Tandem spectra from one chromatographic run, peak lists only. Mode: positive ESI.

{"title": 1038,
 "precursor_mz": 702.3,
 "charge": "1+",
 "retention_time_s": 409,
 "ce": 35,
 "data": [
  {"mz": 443.0, "height": 91},
  {"mz": 540.3, "height": 100},
  {"mz": 684.1, "height": 48}
]}

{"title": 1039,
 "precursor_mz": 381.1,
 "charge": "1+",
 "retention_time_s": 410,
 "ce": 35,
 "data": [
  {"mz": 119.1, "height": 2},
  {"mz": 129.1, "height": 2},
  {"mz": 145.1, "height": 1},
  {"mz": 177.3, "height": 1},
  {"mz": 179.1, "height": 5},
  {"mz": 180.0, "height": 7},
  {"mz": 181.4, "height": 2},
  {"mz": 201.0, "height": 77},
  {"mz": 219.1, "height": 100},
  {"mz": 227.2, "height": 2},
  {"mz": 233.1, "height": 1},
  {"mz": 256.6, "height": 1},
  {"mz": 291.1, "height": 1},
  {"mz": 305.2, "height": 1},
  {"mz": 320.9, "height": 2},
  {"mz": 336.5, "height": 1},
  {"mz": 345.2, "height": 2},
  {"mz": 347.1, "height": 6},
  {"mz": 363.0, "height": 8},
  {"mz": 367.6, "height": 1}
]}

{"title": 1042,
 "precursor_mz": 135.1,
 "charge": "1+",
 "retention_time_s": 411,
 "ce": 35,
 "data": [
  {"mz": 57.0, "height": 2},
  {"mz": 74.9, "height": 100},
  {"mz": 89.0, "height": 73},
  {"mz": 103.1, "height": 41},
  {"mz": 112.0, "height": 4},
  {"mz": 117.0, "height": 46}
]}

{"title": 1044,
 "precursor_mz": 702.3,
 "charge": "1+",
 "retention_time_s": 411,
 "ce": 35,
 "data": [
  {"mz": 360.0, "height": 31},
  {"mz": 443.6, "height": 43},
  {"mz": 463.2, "height": 19},
  {"mz": 480.2, "height": 100},
  {"mz": 589.7, "height": 92},
  {"mz": 596.0, "height": 71},
  {"mz": 666.2, "height": 78},
  {"mz": 683.4, "height": 29},
  {"mz": 684.9, "height": 15}
]}

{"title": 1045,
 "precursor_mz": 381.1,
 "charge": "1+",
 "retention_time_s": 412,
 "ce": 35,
 "data": [
  {"mz": 157.0, "height": 1},
  {"mz": 175.4, "height": 2},
  {"mz": 180.1, "height": 3},
  {"mz": 183.2, "height": 1},
  {"mz": 193.0, "height": 2},
  {"mz": 201.0, "height": 100},
  {"mz": 212.4, "height": 2},
  {"mz": 219.1, "height": 90},
  {"mz": 233.3, "height": 2},
  {"mz": 238.1, "height": 5},
  {"mz": 238.9, "height": 1},
  {"mz": 261.1, "height": 2},
  {"mz": 274.5, "height": 3},
  {"mz": 275.1, "height": 6},
  {"mz": 281.2, "height": 3},
  {"mz": 282.4, "height": 2},
  {"mz": 285.2, "height": 4},
  {"mz": 307.6, "height": 2},
  {"mz": 311.9, "height": 3},
  {"mz": 315.1, "height": 1},
  {"mz": 318.9, "height": 11},
  {"mz": 321.3, "height": 4},
  {"mz": 327.2, "height": 4},
  {"mz": 336.8, "height": 5},
  {"mz": 345.5, "height": 3},
  {"mz": 352.6, "height": 1},
  {"mz": 363.1, "height": 27},
  {"mz": 364.4, "height": 3}
]}

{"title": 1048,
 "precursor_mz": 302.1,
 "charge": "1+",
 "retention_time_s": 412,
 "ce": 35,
 "data": [
  {"mz": 105.1, "height": 2},
  {"mz": 123.0, "height": 30},
  {"mz": 221.1, "height": 2},
  {"mz": 282.9, "height": 1},
  {"mz": 284.2, "height": 17},
  {"mz": 284.9, "height": 100}
]}

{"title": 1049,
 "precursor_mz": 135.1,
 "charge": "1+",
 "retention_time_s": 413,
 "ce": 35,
 "data": [
  {"mz": 75.0, "height": 72},
  {"mz": 89.0, "height": 100},
  {"mz": 103.1, "height": 27},
  {"mz": 107.0, "height": 2},
  {"mz": 112.1, "height": 3},
  {"mz": 117.0, "height": 40}
]}

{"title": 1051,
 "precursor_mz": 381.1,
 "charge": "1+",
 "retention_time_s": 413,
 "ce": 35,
 "data": [
  {"mz": 157.0, "height": 6},
  {"mz": 197.2, "height": 2},
  {"mz": 201.1, "height": 100},
  {"mz": 203.4, "height": 3},
  {"mz": 219.0, "height": 92},
  {"mz": 242.3, "height": 4},
  {"mz": 246.2, "height": 2},
  {"mz": 247.1, "height": 7},
  {"mz": 261.1, "height": 5},
  {"mz": 291.1, "height": 3},
  {"mz": 297.1, "height": 2},
  {"mz": 307.1, "height": 7},
  {"mz": 312.1, "height": 2},
  {"mz": 316.3, "height": 3},
  {"mz": 321.0, "height": 9},
  {"mz": 331.5, "height": 2},
  {"mz": 333.3, "height": 6},
  {"mz": 334.4, "height": 3},
  {"mz": 335.1, "height": 11},
  {"mz": 336.5, "height": 4},
  {"mz": 337.1, "height": 4},
  {"mz": 338.9, "height": 3},
  {"mz": 345.4, "height": 10},
  {"mz": 351.0, "height": 5},
  {"mz": 352.6, "height": 3},
  {"mz": 358.6, "height": 4},
  {"mz": 362.6, "height": 8},
  {"mz": 363.2, "height": 20}
]}

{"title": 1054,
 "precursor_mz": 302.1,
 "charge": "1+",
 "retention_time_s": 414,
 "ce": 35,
 "data": [
  {"mz": 105.1, "height": 3},
  {"mz": 123.1, "height": 30},
  {"mz": 171.1, "height": 1},
  {"mz": 221.0, "height": 1},
  {"mz": 284.3, "height": 21},
  {"mz": 284.9, "height": 100}
]}

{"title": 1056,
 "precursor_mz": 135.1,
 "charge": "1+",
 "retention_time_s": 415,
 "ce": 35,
 "data": [
  {"mz": 75.0, "height": 32},
  {"mz": 88.9, "height": 100},
  {"mz": 103.1, "height": 12},
  {"mz": 107.0, "height": 1},
  {"mz": 112.0, "height": 1},
  {"mz": 117.0, "height": 26}
]}

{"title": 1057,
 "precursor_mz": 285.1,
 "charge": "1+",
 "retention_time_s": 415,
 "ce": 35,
 "data": [
  {"mz": 87.0, "height": 10},
  {"mz": 105.0, "height": 26},
  {"mz": 123.0, "height": 100},
  {"mz": 138.1, "height": 3},
  {"mz": 167.1, "height": 2},
  {"mz": 187.0, "height": 1},
  {"mz": 201.2, "height": 2},
  {"mz": 204.2, "height": 2},
  {"mz": 211.4, "height": 2},
  {"mz": 212.9, "height": 3},
  {"mz": 221.2, "height": 2},
  {"mz": 223.1, "height": 4},
  {"mz": 225.0, "height": 2},
  {"mz": 227.3, "height": 2},
  {"mz": 229.2, "height": 3},
  {"mz": 239.1, "height": 6},
  {"mz": 240.3, "height": 2},
  {"mz": 241.2, "height": 5},
  {"mz": 242.3, "height": 2},
  {"mz": 243.3, "height": 3},
  {"mz": 255.3, "height": 3},
  {"mz": 256.5, "height": 3},
  {"mz": 257.3, "height": 6},
  {"mz": 267.2, "height": 15},
  {"mz": 268.2, "height": 3},
  {"mz": 269.3, "height": 2},
  {"mz": 270.2, "height": 2},
  {"mz": 276.1, "height": 2}
]}

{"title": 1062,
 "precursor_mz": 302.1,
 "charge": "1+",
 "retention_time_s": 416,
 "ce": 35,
 "data": [
  {"mz": 105.0, "height": 3},
  {"mz": 123.0, "height": 27},
  {"mz": 171.1, "height": 2},
  {"mz": 284.2, "height": 17},
  {"mz": 284.9, "height": 100}
]}

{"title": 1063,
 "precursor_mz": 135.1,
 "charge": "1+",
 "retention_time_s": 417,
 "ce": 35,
 "data": [
  {"mz": 75.1, "height": 18},
  {"mz": 89.0, "height": 100},
  {"mz": 103.0, "height": 6},
  {"mz": 116.9, "height": 19}
]}

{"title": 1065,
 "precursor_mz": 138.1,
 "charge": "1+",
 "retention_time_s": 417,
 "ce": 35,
 "data": [
  {"mz": 62.9, "height": 2},
  {"mz": 80.9, "height": 1},
  {"mz": 89.8, "height": 12},
  {"mz": 91.9, "height": 8},
  {"mz": 93.4, "height": 6},
  {"mz": 94.1, "height": 21},
  {"mz": 95.0, "height": 10},
  {"mz": 101.1, "height": 3},
  {"mz": 111.1, "height": 1},
  {"mz": 119.0, "height": 15},
  {"mz": 120.0, "height": 5},
  {"mz": 138.1, "height": 100}
]}

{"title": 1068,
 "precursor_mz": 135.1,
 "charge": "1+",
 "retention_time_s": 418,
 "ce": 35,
 "data": [
  {"mz": 75.0, "height": 15},
  {"mz": 89.0, "height": 100},
  {"mz": 91.0, "height": 1},
  {"mz": 103.0, "height": 4},
  {"mz": 107.0, "height": 1},
  {"mz": 117.0, "height": 15}
]}

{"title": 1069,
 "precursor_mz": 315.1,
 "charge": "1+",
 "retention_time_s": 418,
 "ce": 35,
 "data": [
  {"mz": 99.0, "height": 2},
  {"mz": 117.0, "height": 12},
  {"mz": 135.0, "height": 12},
  {"mz": 138.0, "height": 37},
  {"mz": 139.1, "height": 7},
  {"mz": 153.0, "height": 100},
  {"mz": 176.0, "height": 15},
  {"mz": 177.1, "height": 39},
  {"mz": 178.1, "height": 21},
  {"mz": 180.1, "height": 1},
  {"mz": 181.1, "height": 23},
  {"mz": 185.1, "height": 1},
  {"mz": 253.0, "height": 2},
  {"mz": 255.3, "height": 2},
  {"mz": 257.1, "height": 1},
  {"mz": 268.3, "height": 2},
  {"mz": 269.1, "height": 5},
  {"mz": 270.2, "height": 4},
  {"mz": 271.1, "height": 10},
  {"mz": 279.1, "height": 2},
  {"mz": 283.0, "height": 2},
  {"mz": 286.3, "height": 1},
  {"mz": 287.3, "height": 2},
  {"mz": 296.3, "height": 6},
  {"mz": 297.2, "height": 17},
  {"mz": 298.5, "height": 1},
  {"mz": 299.3, "height": 1},
  {"mz": 306.1, "height": 3}
]}

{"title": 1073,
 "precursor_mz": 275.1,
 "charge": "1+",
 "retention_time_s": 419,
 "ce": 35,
 "data": [
  {"mz": 94.1, "height": 6},
  {"mz": 138.0, "height": 100},
  {"mz": 152.0, "height": 32},
  {"mz": 187.2, "height": 3},
  {"mz": 231.2, "height": 8}
]}

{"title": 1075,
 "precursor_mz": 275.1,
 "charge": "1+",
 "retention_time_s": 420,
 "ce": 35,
 "data": [
  {"mz": 94.0, "height": 6},
  {"mz": 95.0, "height": 5},
  {"mz": 138.0, "height": 100},
  {"mz": 139.1, "height": 75},
  {"mz": 152.1, "height": 37},
  {"mz": 153.0, "height": 28},
  {"mz": 188.2, "height": 4},
  {"mz": 231.1, "height": 3},
  {"mz": 232.2, "height": 15}
]}

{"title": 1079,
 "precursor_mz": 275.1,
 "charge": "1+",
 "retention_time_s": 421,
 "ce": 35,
 "data": [
  {"mz": 94.0, "height": 7},
  {"mz": 138.1, "height": 100},
  {"mz": 152.1, "height": 37},
  {"mz": 187.1, "height": 3},
  {"mz": 231.1, "height": 9}
]}

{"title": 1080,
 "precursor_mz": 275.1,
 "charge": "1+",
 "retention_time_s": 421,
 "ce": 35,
 "data": [
  {"mz": 94.0, "height": 7},
  {"mz": 95.0, "height": 5},
  {"mz": 138.1, "height": 100},
  {"mz": 139.1, "height": 87},
  {"mz": 152.1, "height": 36},
  {"mz": 153.1, "height": 31},
  {"mz": 188.1, "height": 5},
  {"mz": 231.1, "height": 1},
  {"mz": 232.2, "height": 17}
]}

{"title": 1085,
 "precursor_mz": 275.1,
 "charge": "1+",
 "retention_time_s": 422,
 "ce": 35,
 "data": [
  {"mz": 94.0, "height": 7},
  {"mz": 138.1, "height": 100},
  {"mz": 152.0, "height": 35},
  {"mz": 187.2, "height": 3},
  {"mz": 231.1, "height": 9},
  {"mz": 257.1, "height": 1}
]}

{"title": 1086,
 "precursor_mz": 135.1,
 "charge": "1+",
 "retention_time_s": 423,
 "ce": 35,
 "data": [
  {"mz": 75.0, "height": 7},
  {"mz": 88.2, "height": 2},
  {"mz": 89.1, "height": 100},
  {"mz": 103.0, "height": 2},
  {"mz": 107.0, "height": 1},
  {"mz": 117.0, "height": 14}
]}

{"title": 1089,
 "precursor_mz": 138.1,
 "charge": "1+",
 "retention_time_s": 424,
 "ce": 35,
 "data": [
  {"mz": 63.1, "height": 4},
  {"mz": 74.1, "height": 3},
  {"mz": 75.1, "height": 1},
  {"mz": 81.3, "height": 1},
  {"mz": 89.9, "height": 20},
  {"mz": 91.9, "height": 5},
  {"mz": 93.0, "height": 16},
  {"mz": 94.0, "height": 8},
  {"mz": 100.9, "height": 4},
  {"mz": 107.6, "height": 2},
  {"mz": 109.3, "height": 1},
  {"mz": 110.4, "height": 1},
  {"mz": 116.1, "height": 11},
  {"mz": 119.0, "height": 25},
  {"mz": 119.9, "height": 1},
  {"mz": 121.0, "height": 5},
  {"mz": 122.1, "height": 2},
  {"mz": 125.5, "height": 1},
  {"mz": 128.5, "height": 4},
  {"mz": 129.8, "height": 8},
  {"mz": 138.1, "height": 100}
]}

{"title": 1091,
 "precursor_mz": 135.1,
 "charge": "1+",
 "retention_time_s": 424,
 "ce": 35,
 "data": [
  {"mz": 75.0, "height": 5},
  {"mz": 88.9, "height": 100},
  {"mz": 103.1, "height": 2},
  {"mz": 106.9, "height": 2},
  {"mz": 117.0, "height": 15}
]}

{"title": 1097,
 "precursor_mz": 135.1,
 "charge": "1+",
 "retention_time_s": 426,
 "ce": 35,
 "data": [
  {"mz": 75.0, "height": 6},
  {"mz": 89.0, "height": 100},
  {"mz": 103.0, "height": 2},
  {"mz": 107.0, "height": 2},
  {"mz": 117.0, "height": 12}
]}

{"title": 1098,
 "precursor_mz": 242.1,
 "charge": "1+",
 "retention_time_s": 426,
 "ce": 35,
 "data": [
  {"mz": 110.2, "height": 2},
  {"mz": 152.1, "height": 4},
  {"mz": 156.2, "height": 3},
  {"mz": 180.1, "height": 6},
  {"mz": 189.0, "height": 7},
  {"mz": 198.1, "height": 14},
  {"mz": 206.9, "height": 100},
  {"mz": 224.0, "height": 47},
  {"mz": 225.0, "height": 17}
]}

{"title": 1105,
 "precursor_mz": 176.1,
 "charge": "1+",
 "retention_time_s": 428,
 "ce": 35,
 "data": [
  {"mz": 70.0, "height": 4},
  {"mz": 112.0, "height": 100},
  {"mz": 113.0, "height": 25},
  {"mz": 116.1, "height": 4},
  {"mz": 117.1, "height": 3},
  {"mz": 130.0, "height": 82},
  {"mz": 140.0, "height": 3},
  {"mz": 158.1, "height": 29},
  {"mz": 159.0, "height": 2}
]}

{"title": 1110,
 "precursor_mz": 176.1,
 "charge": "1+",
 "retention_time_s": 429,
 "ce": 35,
 "data": [
  {"mz": 70.0, "height": 4},
  {"mz": 71.0, "height": 1},
  {"mz": 112.0, "height": 100},
  {"mz": 113.0, "height": 25},
  {"mz": 116.1, "height": 4},
  {"mz": 117.1, "height": 3},
  {"mz": 130.0, "height": 82},
  {"mz": 140.0, "height": 4},
  {"mz": 158.1, "height": 30},
  {"mz": 159.1, "height": 2}
]}

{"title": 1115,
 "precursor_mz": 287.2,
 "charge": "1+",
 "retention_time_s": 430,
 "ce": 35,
 "data": [
  {"mz": 144.1, "height": 100}
]}

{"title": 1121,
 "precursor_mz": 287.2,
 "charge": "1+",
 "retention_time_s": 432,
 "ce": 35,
 "data": [
  {"mz": 144.1, "height": 100}
]}

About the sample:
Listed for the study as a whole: Medicago truncatula, blank sample
Mass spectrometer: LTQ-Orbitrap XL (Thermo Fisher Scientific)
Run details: cultivar: Jemalong A17; treatment: 15N-labeled; organism: Medicago truncatula; tissue: shoot
Study: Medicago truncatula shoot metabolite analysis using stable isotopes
